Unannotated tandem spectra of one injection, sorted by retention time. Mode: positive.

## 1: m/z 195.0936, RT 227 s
105.0659[3]
107.0680[4]
121.0097[4]
123.0573[4]
132.9572[4]
132.9960[3]
149.0984[4]
151.0727[4]
155.9869[3]
168.0766[3]
177.0529[3]
178.0661[5]
179.0670[4]
179.1023[4]
193.0938[4]
193.1586[10]
195.0922[100]

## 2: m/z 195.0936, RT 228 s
130.0435[6]
132.9570[4]
155.9671[11]
170.9827[7]
179.0690[5]
179.1184[5]
193.1230[11]
193.1644[7]
195.0918[100]

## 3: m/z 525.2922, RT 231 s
467.7963[5]
485.8152[7]
505.1631[8]
525.2887[100]

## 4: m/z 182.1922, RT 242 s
98.9592[3]
102.9964[4]
133.9715[4]
137.0901[4]
137.9250[5]
141.9574[5]
145.0078[11]
149.0968[4]
156.1369[18]
163.0175[3]
182.1904[100]

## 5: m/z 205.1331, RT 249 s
102.9952[5]
105.0660[6]
119.0870[6]
121.0086[10]
145.0073[14]
145.1001[5]
146.9868[5]
147.0187[5]
151.1290[5]
159.0816[5]
163.0187[23]
163.9356[4]
178.1202[58]
179.1268[5]
180.1170[4]
181.0266[4]
182.0957[6]
205.1306[100]

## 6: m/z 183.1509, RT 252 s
47.9086[3]
103.0017[3]
108.9894[4]
118.0073[3]
121.0057[3]
145.0090[11]
156.1379[100]
157.1398[19]
163.0194[18]
165.0871[5]
181.0292[4]
181.0877[2]
183.1491[34]

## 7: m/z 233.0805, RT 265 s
102.0189[6]
111.0504[7]
121.0998[7]
132.0631[7]
132.1002[5]
132.9640[10]
136.0837[5]
163.0170[5]
180.0804[11]
187.0944[7]
191.9673[9]
201.1123[7]
206.0668[7]
212.9673[5]
217.1197[6]
231.0916[6]
231.1271[7]
233.0769[100]

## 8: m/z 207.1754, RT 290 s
105.0694[9]
109.0634[11]
121.0884[13]
122.0737[12]
122.0966[14]
123.0807[15]
135.0803[17]
145.1008[13]
149.0924[17]
163.0173[19]
163.1126[9]
179.1037[11]
187.1121[11]
188.1213[14]
194.1246[13]
205.1266[22]
205.1587[9]
207.1738[100]

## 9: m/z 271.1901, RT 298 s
109.0617[7]
120.9900[7]
145.1003[7]
151.1088[6]
156.0186[9]
176.1466[10]
193.1224[8]
196.0899[9]
233.0838[8]
233.2326[8]
251.2117[7]
253.1489[8]
253.2202[7]
254.2010[7]
269.1702[10]
271.1874[100]

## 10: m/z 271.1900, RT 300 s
128.8467[6]
130.9957[6]
158.1520[5]
197.1001[5]
209.0927[7]
226.1138[5]
231.1447[6]
234.8910[6]
271.1871[100]

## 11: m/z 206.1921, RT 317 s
111.0795[5]
121.0889[26]
122.0720[4]
122.0906[6]
133.0995[5]
134.1008[15]
135.0922[7]
145.0054[12]
148.1237[6]
157.9671[8]
163.0170[13]
179.1064[4]
187.1142[11]
191.1076[5]
206.1890[100]

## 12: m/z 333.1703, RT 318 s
110.1072[6]
130.9956[6]
150.0624[7]
181.2084[6]
191.0871[7]
216.0202[4]
245.1123[5]
258.0358[7]
275.0830[5]
275.1227[5]
277.0673[4]
277.1069[11]
289.1626[5]
315.1585[6]
333.1687[100]

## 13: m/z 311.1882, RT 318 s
94.0701[7]
111.0436[6]
153.0561[12]
163.0339[8]
163.0759[6]
181.1193[15]
191.1070[16]
209.1168[35]
237.1131[100]
238.1147[21]
251.0813[9]
255.1227[38]
256.1251[9]
262.1393[7]
293.1704[22]
294.1749[10]
295.1801[6]
311.1844[27]

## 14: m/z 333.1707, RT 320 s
138.0583[6]
145.9494[6]
147.0804[8]
148.0908[7]
149.0036[7]
151.0410[7]
163.1124[6]
165.0539[7]
173.1308[6]
177.0967[6]
203.1028[6]
239.1131[6]
290.8936[7]
291.2091[7]
293.1691[6]
295.1148[7]
308.9015[7]
333.1666[100]

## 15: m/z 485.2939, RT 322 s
176.1417[41]
185.0110[33]
227.1415[31]
233.1104[28]
261.1125[80]
262.1052[43]
279.0842[45]
337.2521[77]
338.2558[33]
412.2841[100]
430.2911[67]
449.7863[30]
466.3192[65]
467.3197[62]
470.3337[36]
471.2983[39]
483.2044[39]
483.2742[37]

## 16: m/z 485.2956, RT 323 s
261.1106[100]
262.1115[14]
265.1075[15]
267.0942[25]
276.8745[18]
319.2401[26]
337.2537[21]
361.1940[20]
389.0303[18]
412.2881[30]
430.2959[18]
431.2851[17]
432.3034[14]
448.3040[19]
465.2511[18]
466.3177[76]
467.3126[31]
470.2912[17]

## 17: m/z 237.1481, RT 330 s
119.0880[6]
121.0623[5]
123.0784[6]
130.0324[7]
137.0959[7]
147.1163[6]
149.1005[6]
151.0744[7]
163.0732[6]
164.1482[8]
177.0853[7]
182.0895[6]
191.1053[8]
218.1839[6]
219.1399[7]
235.1356[6]
235.2073[50]
237.1457[100]

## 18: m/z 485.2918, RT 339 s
209.1307[27]
227.1415[21]
227.1783[18]
319.2421[32]
337.2522[82]
338.2542[30]
412.2851[100]
413.2755[33]
430.2951[77]
431.2990[26]
448.3049[38]
449.3044[21]
466.3168[100]
467.3192[33]
468.3152[18]
470.2870[31]
476.2840[17]
485.2900[96]

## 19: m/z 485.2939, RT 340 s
158.0782[15]
209.1323[18]
227.1801[15]
247.1349[15]
319.2423[20]
337.2513[47]
412.2831[96]
413.2755[45]
430.2946[52]
431.2988[18]
432.3019[12]
448.3053[31]
466.3176[100]
467.3174[28]
468.3220[18]
470.2890[13]
476.2836[19]
485.2906[45]

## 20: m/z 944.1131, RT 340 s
337.2498[9]
337.2954[7]
412.2832[39]
413.2866[19]
430.2940[71]
431.2985[10]
448.3008[44]
448.3662[8]
449.3055[15]
466.3162[100]
467.3181[25]
483.3407[8]
763.8982[6]
931.6233[52]
932.6255[27]
932.7737[7]
937.5749[8]
939.5826[7]

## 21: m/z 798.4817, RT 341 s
114.0888[8]
333.1783[8]
337.2704[9]
373.7130[10]
413.2755[6]
454.2446[5]
466.3173[9]
470.2583[5]
470.2964[5]
488.2971[100]
489.3013[31]
490.3036[17]
504.2677[6]
510.2709[12]
747.4299[5]

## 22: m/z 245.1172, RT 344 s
97.0660[7]
132.9998[4]
136.0873[4]
137.0977[12]
152.0177[6]
161.1027[4]
163.0236[4]
163.1106[4]
164.0334[6]
169.0188[5]
173.1638[5]
209.0351[5]
217.1523[4]
223.0261[4]
243.1371[6]
243.2497[4]
245.1149[100]

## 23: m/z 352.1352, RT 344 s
107.0483[14]
147.0806[63]
148.0819[10]
163.1098[64]
167.1464[10]
235.0586[13]
247.0881[15]
261.0804[22]
273.0543[16]
279.0913[15]
293.0960[15]
297.0994[28]
311.1058[10]
313.0283[10]
329.1154[15]
334.1244[41]
335.1280[17]
352.1332[100]

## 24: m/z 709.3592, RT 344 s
149.0602[30]
163.1115[45]
261.0778[35]
279.0881[33]
357.0916[70]
375.1010[72]
393.1131[100]
413.1539[27]
483.2040[41]
484.2077[37]
505.1438[51]
523.1507[25]
541.1617[50]
597.2278[67]
598.2276[25]
653.2907[71]
654.2927[24]
709.3549[56]

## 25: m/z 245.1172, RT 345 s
121.1039[7]
143.0850[5]
145.0063[5]
145.0512[5]
147.1192[5]
149.0969[7]
160.0809[4]
164.0208[10]
181.0322[4]
189.0117[6]
189.0597[4]
195.0348[8]
205.0180[7]
228.0493[4]
241.0382[4]
243.1159[4]
243.1805[6]
245.1146[100]

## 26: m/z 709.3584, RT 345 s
163.1129[37]
261.0793[33]
279.0923[24]
357.0935[53]
375.1034[77]
393.1136[100]
483.2055[44]
484.2094[37]
485.2158[18]
505.1464[30]
523.1470[20]
541.1652[53]
542.1633[20]
597.2288[66]
598.2318[19]
653.2919[79]
654.2908[22]
709.3513[45]

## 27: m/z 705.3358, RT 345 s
163.1121[13]
261.0801[37]
279.0907[59]
297.0982[22]
357.0913[20]
375.1042[31]
393.1127[14]
431.1555[9]
463.1358[14]
483.2054[100]
484.2099[21]
505.1415[14]
523.1550[10]
541.1695[15]
597.2257[29]
598.2332[8]
635.2814[9]
653.2914[26]

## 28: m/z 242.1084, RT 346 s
107.0491[68]
130.9502[51]
132.9956[33]
149.0580[45]
155.9765[41]
164.0814[36]
167.0742[29]
181.1262[29]
189.0585[100]
189.7699[40]
205.0158[68]
207.0708[33]
209.0677[27]
222.1936[47]
223.0307[29]
223.1397[29]
225.0790[38]
240.1611[67]

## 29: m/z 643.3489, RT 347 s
152.0974[3]
267.1984[3]
277.0983[6]
278.1184[3]
295.1915[3]
313.2059[3]
332.2184[3]
333.1678[100]
334.1728[23]
335.1823[14]
336.1791[4]
337.1060[14]
337.2118[3]
377.1004[3]
393.2102[2]
403.2072[2]
419.2101[4]
641.3809[3]

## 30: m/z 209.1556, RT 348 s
116.0237[7]
119.9313[6]
122.0949[14]
123.0775[11]
123.1146[6]
127.0425[6]
135.0842[6]
138.0138[6]
149.0591[13]
153.0902[6]
167.1083[5]
181.1564[6]
191.1384[5]
193.1234[11]
194.1331[6]
207.1359[11]
207.1762[12]
209.1541[100]

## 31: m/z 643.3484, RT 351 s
277.1046[3]
297.0902[3]
326.1755[4]
331.1483[4]
331.1884[5]
331.2266[2]
333.1676[100]
334.1717[28]
335.1825[16]
336.1879[6]
337.1060[18]
338.0913[3]
351.1642[3]
427.1178[4]

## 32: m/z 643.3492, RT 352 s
161.8477[5]
297.0970[3]
310.2811[4]
331.1895[5]
333.1215[5]
333.1673[100]
334.1727[23]
335.1848[12]
335.2221[5]
336.1765[8]
337.1053[18]
355.1534[3]
381.1525[3]
431.1738[4]
437.2581[4]
525.1909[5]
630.1130[5]

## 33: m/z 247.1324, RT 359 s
109.0663[15]
121.0623[15]
123.0975[17]
131.0821[28]
136.0874[52]
140.1090[17]
143.0994[21]
149.0970[71]
158.1622[21]
163.0152[23]
181.0746[22]
203.0007[19]
203.1396[19]
207.0063[15]
245.1155[17]
245.1526[21]
245.2258[27]
247.1296[100]

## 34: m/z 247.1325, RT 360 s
95.0603[27]
109.0662[40]
119.0844[31]
122.0709[27]
137.0969[53]
145.0124[27]
149.0960[55]
157.1076[34]
159.1193[47]
164.1214[35]
189.0918[30]
189.1292[28]
220.1752[31]
245.0789[100]
245.1137[64]
245.1540[43]
245.2091[34]
247.1310[61]

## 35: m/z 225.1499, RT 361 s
108.0571[10]
111.0818[11]
121.0272[21]
125.0419[8]
135.0810[8]
149.0235[100]
150.0237[27]
163.1533[8]
165.1284[8]
167.0344[8]
169.0878[17]
177.0536[11]
186.9529[9]
192.1782[10]
193.1186[9]
197.1547[21]
223.1347[22]
225.1498[35]

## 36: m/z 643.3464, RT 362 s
139.1165[7]
212.0016[7]
213.1237[6]
277.0997[10]
297.0848[6]
315.1185[9]
329.1348[8]
331.2454[6]
332.1553[5]
333.1668[100]
334.1721[22]
335.1821[34]
337.1045[58]
337.2393[6]
338.1147[12]
339.1429[7]
351.1642[6]
437.1992[5]

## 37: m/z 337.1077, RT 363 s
145.1014[4]
149.0934[3]
150.0699[4]
158.9237[3]
177.0536[3]
213.0649[2]
215.1406[3]
257.0945[3]
281.0318[3]
293.1720[7]
301.1138[4]
308.9028[3]
314.1520[4]
321.1667[3]
334.1768[2]
335.1826[36]
335.2888[7]
337.1053[100]

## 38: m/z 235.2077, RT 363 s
68.0696[2]
107.0848[2]
108.0844[2]
119.0933[2]
122.0724[6]
123.0808[10]
135.0816[4]
135.1188[2]
149.0977[2]
159.1193[4]
163.0774[2]
176.9716[2]
201.1266[2]
209.1162[2]
217.0790[2]
219.1386[4]
233.1916[3]
235.2056[100]

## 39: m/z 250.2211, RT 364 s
109.0975[30]
123.0794[29]
133.1013[16]
136.0860[40]
149.0977[33]
151.1122[25]
152.1086[24]
163.1206[18]
165.1247[18]
175.1060[28]
177.1343[26]
223.2047[25]
235.1328[17]
235.2119[22]
240.1230[26]
248.1714[33]
248.2076[20]
250.2243[100]

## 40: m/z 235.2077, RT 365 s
87.9428[2]
91.0566[2]
105.0707[3]
122.0725[7]
123.0804[10]
124.0761[2]
135.0798[5]
149.0944[3]
163.0746[2]
165.0591[2]
179.0305[2]
181.1335[2]
186.1001[2]
187.1084[2]
200.0983[2]
219.1371[6]
233.0714[2]
235.2060[100]

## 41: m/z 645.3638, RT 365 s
220.1099[3]
221.1189[4]
249.1790[3]
267.1883[3]
291.2125[2]
295.1894[5]
315.0867[3]
331.1494[3]
333.1682[95]
334.1709[25]
335.1829[100]
336.1847[14]
337.1035[67]
337.1886[6]
338.1075[7]
371.1648[3]
631.3387[5]
643.2522[4]

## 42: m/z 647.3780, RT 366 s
232.2890[3]
235.2052[2]
281.0930[3]
297.1044[4]
317.1770[2]
333.1667[52]
334.1705[12]
335.1834[44]
335.2313[5]
336.1827[15]
337.1046[100]
337.1903[5]
338.1075[21]
339.1164[4]
349.1801[3]
355.1753[3]
498.2979[3]
558.2883[3]

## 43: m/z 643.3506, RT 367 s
154.8730[6]
212.9552[6]
237.1098[7]
285.0212[6]
303.1322[6]
317.1669[6]
330.2135[5]
332.2448[7]
333.1673[100]
334.1701[32]
335.1826[56]
336.1873[20]
337.1050[54]
337.6769[5]
338.1058[10]
338.3528[6]
403.2518[7]
413.2655[8]

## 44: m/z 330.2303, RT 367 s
90.9010[35]
100.0764[29]
105.0320[46]
149.0582[100]
191.1063[40]
193.1240[24]
209.1192[44]
219.1376[31]
221.1198[31]
237.1134[22]
239.1286[26]
255.1165[26]
267.1961[33]
275.0671[31]
295.1895[96]
295.2562[26]
296.1972[33]
305.1596[26]

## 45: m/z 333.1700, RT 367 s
103.0575[6]
105.0331[8]
149.0614[15]
192.8451[6]
204.8866[8]
205.0846[6]
219.1789[6]
238.0562[6]
239.1338[4]
243.1410[6]
275.1328[4]
277.0979[4]
277.1376[7]
293.2250[6]
317.1753[10]
331.1469[7]
331.1858[6]
333.1665[100]

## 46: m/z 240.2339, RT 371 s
108.0798[11]
109.0870[9]
110.1072[8]
122.0933[18]
125.0835[8]
126.0912[15]
129.0748[8]
137.0957[8]
152.0860[7]
153.0661[10]
156.9739[9]
165.1630[6]
201.1305[7]
209.0563[16]
211.0518[6]
223.1688[8]
226.0809[7]
238.2155[100]

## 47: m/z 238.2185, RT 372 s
93.0678[5]
122.0969[7]
124.0730[15]
126.0916[13]
136.1162[6]
137.1181[7]
138.0860[6]
164.0818[6]
165.0553[8]
198.9817[6]
206.1908[8]
209.0545[10]
213.9926[6]
214.0566[5]
220.0980[6]
236.1308[6]
236.2047[16]
238.2166[100]

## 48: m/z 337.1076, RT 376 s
107.0868[2]
139.0813[3]
158.1573[3]
205.0914[2]
235.1716[2]
270.1583[2]
291.1378[3]
292.1092[3]
293.1742[2]
304.1687[2]
317.2825[2]
333.1593[3]
334.1663[5]
335.1784[14]
335.2978[9]
337.1048[100]

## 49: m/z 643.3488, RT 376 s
333.1682[100]
334.1707[19]
335.1737[4]
337.1042[12]

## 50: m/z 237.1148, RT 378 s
95.0949[15]
122.0954[28]
123.0818[13]
124.0750[27]
126.0907[35]
134.1028[15]
137.0576[13]
153.0541[15]
191.1047[18]
205.1174[16]
207.1888[14]
209.1161[100]
210.1250[20]
211.1245[13]
221.1917[23]
235.1298[26]
235.2055[83]
237.1122[23]

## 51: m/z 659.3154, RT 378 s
293.0648[12]
311.0758[22]
323.1528[12]
331.1212[11]
333.1681[64]
334.1671[28]
348.2148[14]
349.1397[85]
350.1443[25]
351.1419[13]
367.1402[42]
368.1515[15]
385.1559[44]
386.1638[21]
389.1468[12]
641.3110[12]
642.2913[11]
659.3102[100]

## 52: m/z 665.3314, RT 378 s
240.8076[8]
297.0821[11]
299.0870[25]
333.1698[20]
338.1438[8]
349.1297[8]
353.1635[9]
353.2270[11]
355.1512[100]
356.1522[27]
357.1655[9]
373.1552[8]
385.1568[10]
497.2247[8]
646.3286[10]
647.3144[8]
663.2357[8]
665.3274[19]

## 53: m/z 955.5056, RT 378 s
297.0925[20]
315.0982[17]
333.1617[10]
353.1547[33]
354.1595[10]
371.1600[61]
372.1619[13]
506.1158[9]
533.1885[13]
572.2543[8]
589.2554[16]
590.2689[9]
645.3200[100]
645.4327[7]
646.3268[43]
647.3314[26]
648.3336[12]
659.3194[24]

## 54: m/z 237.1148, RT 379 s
100.1190[9]
118.0138[9]
122.0946[29]
123.0816[14]
126.0880[17]
139.0930[10]
155.0018[9]
179.1548[8]
192.1073[13]
193.2072[9]
209.0295[9]
209.1157[39]
220.1783[9]
221.1183[8]
221.1967[15]
235.1342[14]
235.1715[11]
235.2038[100]

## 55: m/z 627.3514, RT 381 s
49.0287[6]
149.0621[6]
315.1546[7]
317.1395[8]
317.1678[8]
319.1384[5]
321.2334[4]
333.1688[100]
334.1705[24]
335.1756[13]
337.1035[26]
338.1021[8]
355.1530[7]
433.7568[6]

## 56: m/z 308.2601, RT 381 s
111.0442[11]
153.0543[24]
175.0795[4]
181.0484[6]
181.1233[12]
188.9214[4]
191.1059[15]
208.0099[5]
209.1174[67]
210.0831[4]
237.1121[100]
238.1147[7]
247.1287[6]
255.1229[74]
290.0867[4]
290.2493[5]
293.0649[6]
293.1726[16]

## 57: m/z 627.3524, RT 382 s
149.0546[7]
223.0682[5]
256.2911[7]
277.1015[9]
315.1563[26]
316.1660[8]
317.1726[27]
319.2182[7]
333.1662[100]
334.1732[18]
335.1797[10]
336.1775[6]
337.1042[63]
338.1030[16]
341.1561[7]
525.2587[7]
580.7219[7]
625.3129[7]

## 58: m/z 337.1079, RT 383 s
135.0798[1]
139.1140[3]
146.0911[2]
147.1096[2]
149.0598[4]
151.1069[2]
162.1285[2]
175.1136[2]
227.1063[2]
279.0062[2]
292.2040[2]
293.1689[1]
317.2885[4]
334.1646[3]
335.1794[11]
335.2135[6]
335.2925[5]
337.1047[100]

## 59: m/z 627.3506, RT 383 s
159.0864[9]
184.2181[8]
251.0927[7]
310.2387[7]
313.1030[7]
315.1555[25]
316.1595[17]
317.1683[24]
318.1684[6]
318.2006[14]
319.2269[6]
333.1669[100]
334.0562[9]
334.1738[29]
335.1798[12]
337.1052[74]
338.1068[12]
610.3149[8]

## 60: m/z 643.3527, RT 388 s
149.0578[13]
165.1075[8]
285.0548[8]
327.1496[11]
331.1467[13]
332.1582[5]
333.1696[43]
334.1704[9]
337.1044[100]
338.1111[8]
357.1905[5]
375.2065[6]
595.8586[7]
641.3635[8]

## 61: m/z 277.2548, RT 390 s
101.8758[8]
136.0863[7]
141.1269[8]
149.0222[12]
149.0944[14]
161.0964[12]
163.1097[7]
166.0852[8]
167.1505[10]
179.0704[9]
188.0668[7]
223.0993[7]
229.1551[10]
261.1440[8]
275.1254[10]
275.1644[12]
275.2374[81]
277.2532[100]

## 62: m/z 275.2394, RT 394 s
121.0618[6]
135.0820[5]
136.0895[15]
137.0970[7]
148.0859[10]
149.0948[5]
161.0998[9]
163.1153[10]
164.1128[6]
165.1193[6]
167.0349[6]
203.1085[6]
203.1425[8]
210.0773[6]
229.0120[7]
233.1011[6]
273.1794[6]
275.2369[100]

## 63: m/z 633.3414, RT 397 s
315.1107[5]
317.1798[5]
335.1856[7]
336.1932[5]
337.1050[100]
337.1901[5]
338.1084[43]
339.1091[8]
339.1524[33]
340.1642[4]
341.1636[4]
484.2082[5]
489.2139[5]
503.2984[5]
595.2737[4]
613.3248[7]
613.3375[8]
614.3374[5]

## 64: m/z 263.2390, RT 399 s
122.0709[7]
123.0801[12]
136.0892[9]
139.1094[12]
142.1209[8]
150.0946[7]
151.1119[8]
155.0215[8]
163.1128[13]
191.1091[7]
245.1599[9]
245.1857[11]
247.2069[9]
261.1157[10]
261.1429[8]
261.1832[9]
261.2206[9]
263.2380[100]

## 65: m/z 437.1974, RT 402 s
105.0352[5]
107.0485[5]
107.0856[6]
120.0904[5]
122.1040[4]
149.0616[8]
217.1200[4]
231.1256[4]
237.1449[5]
239.1609[4]
247.1288[8]
254.2127[4]
277.8715[5]
337.1033[5]
357.7288[5]
391.2083[4]
421.2428[4]
437.1947[100]

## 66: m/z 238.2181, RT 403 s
95.0855[5]
96.0518[6]
107.0740[8]
108.0807[13]
110.0960[8]
122.0983[12]
124.0788[16]
126.0893[11]
136.1109[6]
157.0064[6]
181.1524[7]
193.1582[7]
206.1902[7]
219.1397[6]
220.2050[8]
221.1908[8]
236.2058[8]
238.2165[100]

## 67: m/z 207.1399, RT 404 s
112.0840[7]
120.0817[10]
121.0988[12]
123.0780[11]
133.1021[13]
136.0843[10]
139.0784[12]
144.0598[7]
149.0968[7]
160.9911[7]
163.0187[15]
177.0944[8]
179.1060[10]
191.1036[7]
193.1207[8]
194.1331[8]
205.1613[17]
207.1379[100]

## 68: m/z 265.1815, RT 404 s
107.0259[6]
123.0810[7]
135.0793[10]
136.0791[8]
164.1252[8]
168.1388[8]
180.0901[6]
203.1443[9]
219.1710[14]
223.1570[6]
247.1757[8]
247.2050[10]
249.0051[6]
250.2140[8]
263.1178[10]
263.1969[7]
263.2358[46]
265.1785[100]

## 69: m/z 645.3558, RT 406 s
239.1371[4]
249.1841[5]
295.1886[5]
297.0815[4]
315.1232[6]
317.1826[6]
329.1642[5]
331.1824[4]
333.1672[35]
334.1692[14]
334.2241[4]
335.1827[38]
336.1923[10]
337.1042[100]
338.1064[12]
363.7272[5]
446.6797[6]
636.8693[5]

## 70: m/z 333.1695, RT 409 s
105.0341[6]
112.9975[7]
123.0793[9]
133.0991[6]
149.0580[16]
150.0678[5]
161.0984[6]
163.1132[6]
167.0996[6]
182.1868[7]
209.0379[7]
221.1175[7]
239.1252[17]
240.1393[8]
290.1544[8]
299.1608[9]
331.1584[12]
333.1666[100]

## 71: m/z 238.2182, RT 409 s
107.0855[7]
108.0777[5]
111.1175[12]
122.0982[6]
123.1167[6]
125.0983[13]
135.0752[6]
136.1138[9]
138.9636[5]
153.0902[8]
155.1082[12]
159.0012[8]
179.0676[8]
206.1924[7]
211.1105[7]
220.2009[13]
221.2287[17]
238.2172[100]

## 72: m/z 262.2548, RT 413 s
120.0774[4]
121.0884[6]
122.0743[3]
123.0866[3]
126.0898[3]
131.0858[3]
134.0950[11]
135.0847[4]
135.1069[8]
204.1694[2]
215.1506[2]
219.1360[7]
220.1375[2]
221.1516[4]
235.1442[2]
237.1491[2]
260.1397[2]
262.2531[100]

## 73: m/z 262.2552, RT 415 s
111.1175[4]
121.0878[9]
122.0883[4]
123.0812[4]
135.0804[3]
149.0240[5]
162.1288[3]
163.1118[3]
163.1535[3]
168.1378[4]
203.1347[3]
204.1797[3]
206.1582[4]
262.2533[100]

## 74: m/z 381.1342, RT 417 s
104.0512[9]
105.0517[8]
111.0840[8]
168.1033[9]
203.1432[8]
247.0776[6]
279.0976[7]
291.0918[6]
300.0778[9]
325.1073[7]
337.2545[7]
381.1294[100]

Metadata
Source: Cyanobacteria
Acquired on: maXis
Preparation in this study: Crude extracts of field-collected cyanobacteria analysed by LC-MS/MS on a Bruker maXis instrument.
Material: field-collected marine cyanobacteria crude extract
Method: maXis LC-MS/MS
Dataset: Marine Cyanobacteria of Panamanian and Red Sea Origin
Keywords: cyanobacteria
Accession: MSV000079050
